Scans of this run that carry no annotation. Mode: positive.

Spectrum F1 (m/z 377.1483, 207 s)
{"mass_to_charge": [313.107, 84.960, 331.117, 285.112, 295.096, 303.122, 336.123, 267.102, 102.971, 184.087, 349.084],
 "height": [999, 288, 282, 182, 107, 87, 36, 36, 25, 22, 20]}

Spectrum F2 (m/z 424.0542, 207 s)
{"mass_to_charge": [233.126, 176.056, 396.059, 211.145, 134.057, 216.100, 190.119, 158.060, 189.063, 306.082, 232.117, 212.148, 306.025, 406.274, 306.053, 92.048, 378.046, 231.112, 213.150, 121.065, 332.043, 124.075, 111.948, 214.152, 254.723, 157.077],
 "height": [999, 112, 111, 92, 85, 76, 70, 69, 66, 62, 61, 61, 55, 55, 54, 50, 44, 41, 39, 36, 34, 33, 33, 32, 30, 28]}

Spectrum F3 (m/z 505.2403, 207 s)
{"mass_to_charge": [313.107, 266.047, 84.960, 331.117, 267.050, 285.111, 294.042, 295.046, 303.122, 295.096, 267.101, 331.082, 167.082, 470.439, 476.926, 502.346, 210.110, 470.367, 452.651, 442.653],
 "height": [999, 345, 302, 296, 279, 202, 152, 147, 128, 79, 41, 32, 25, 25, 23, 22, 22, 22, 20, 20]}

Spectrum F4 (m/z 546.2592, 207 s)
{"mass_to_charge": [313.107, 331.117, 84.960, 285.112, 303.123, 295.096, 505.234, 267.101, 336.123],
 "height": [999, 355, 229, 188, 106, 103, 70, 40, 35]}

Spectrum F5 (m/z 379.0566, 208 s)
{"mass_to_charge": [233.126, 158.060, 315.109, 204.102, 292.096, 333.117, 314.110, 186.091, 130.065, 306.053, 186.058, 84.960, 306.080, 251.136, 333.047, 160.075, 137.046, 159.066, 297.050, 129.030, 83.050, 292.871, 176.107, 199.962, 156.081, 225.932, 245.176, 128.947],
 "height": [999, 360, 256, 138, 115, 97, 86, 73, 71, 69, 66, 62, 55, 53, 44, 43, 42, 42, 40, 39, 38, 37, 36, 36, 35, 35, 34, 34]}

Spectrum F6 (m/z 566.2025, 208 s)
{"mass_to_charge": [253.998, 356.066, 124.076, 226.003, 310.061, 474.192, 538.208, 272.009, 282.066, 328.071, 210.008, 167.130, 267.006, 510.213, 154.074, 296.045, 374.076, 285.017, 311.070, 228.019, 139.136, 329.079, 492.204, 244.014, 239.012, 285.054, 431.137, 449.148],
 "height": [999, 766, 173, 160, 151, 148, 144, 142, 136, 130, 101, 98, 88, 86, 78, 71, 66, 63, 56, 55, 54, 49, 48, 46, 44, 44, 44, 42]}

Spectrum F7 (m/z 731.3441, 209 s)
{"mass_to_charge": [493.211, 329.079, 311.069, 285.089, 267.079, 475.199, 521.206, 281.058, 283.074, 352.095, 328.082, 301.085, 241.027, 224.995, 516.225, 187.016, 193.133, 195.022, 491.193, 237.033, 473.182],
 "height": [999, 729, 699, 345, 308, 176, 156, 82, 73, 37, 33, 30, 30, 29, 26, 25, 24, 23, 23, 21, 20]}

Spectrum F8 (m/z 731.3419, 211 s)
{"mass_to_charge": [493.211, 329.079, 311.068, 285.089, 267.079, 521.206, 475.199, 283.074, 281.059, 328.081, 352.095, 193.134, 301.083, 187.016, 241.027, 473.183, 224.995, 310.073],
 "height": [999, 754, 682, 339, 290, 162, 156, 91, 74, 52, 32, 30, 30, 29, 27, 24, 22, 21]}

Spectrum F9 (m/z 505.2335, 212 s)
{"mass_to_charge": [313.107, 84.960, 331.118, 285.112, 303.123, 295.096, 267.102, 245.128, 211.144, 102.971, 336.123, 261.124, 358.256],
 "height": [999, 271, 246, 235, 112, 76, 66, 51, 49, 42, 38, 36, 26]}

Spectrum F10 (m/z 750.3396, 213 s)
{"mass_to_charge": [512.209, 329.080, 348.076, 301.085, 253.999, 330.081, 154.074, 396.126, 354.126, 449.149, 303.079, 124.076, 302.089, 474.193, 540.207, 347.092, 345.081, 494.199, 451.146, 306.044, 226.004, 227.999, 306.016, 319.098, 492.205, 259.018, 436.141, 282.066],
 "height": [999, 258, 213, 192, 184, 159, 153, 125, 111, 104, 90, 88, 82, 82, 75, 73, 56, 55, 53, 51, 49, 49, 44, 41, 41, 40, 39, 35]}

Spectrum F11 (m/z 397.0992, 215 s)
{"mass_to_charge": [253.998, 267.110, 356.066, 272.008, 226.003, 210.008, 271.038, 333.074, 285.052, 351.058, 154.074, 282.066, 374.076, 310.061, 296.045, 228.019, 328.071, 153.102, 315.065, 245.130, 124.076, 287.071, 269.060, 231.111, 242.034, 240.991],
 "height": [999, 484, 420, 133, 99, 95, 87, 85, 81, 76, 74, 60, 46, 45, 44, 42, 41, 38, 37, 26, 26, 26, 25, 24, 22, 20]}

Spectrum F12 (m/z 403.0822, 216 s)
{"mass_to_charge": [173.120, 201.115, 271.001, 344.045, 362.056, 252.990, 267.110, 104.062, 224.995, 90.977, 243.006, 380.066, 301.039, 191.986, 172.112, 298.039, 316.049, 330.029, 158.060, 181.006, 270.045, 319.049, 209.000, 199.016, 200.107, 261.045, 186.993, 169.990],
 "height": [999, 754, 450, 442, 400, 334, 332, 303, 262, 204, 197, 183, 146, 139, 125, 104, 99, 89, 84, 82, 79, 71, 69, 64, 60, 60, 50, 50]}

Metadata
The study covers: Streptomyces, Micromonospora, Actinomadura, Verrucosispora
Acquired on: Q Exactive
Study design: Marine actinomycete strains isolated from sediments were cultured under identical conditions and their ethyl acetate crude extracts profiled by untargeted LC-MS/MS. The study compares metabolite profiles across strains and genera to assess the influence of taxonomy.
Material: bacterial culture crude extract
Medium: medium A1
Extract: ethyl acetate
Strain: PTE-012
Time: 7 days
Method: Q Exactive, C18, positive mode
Study: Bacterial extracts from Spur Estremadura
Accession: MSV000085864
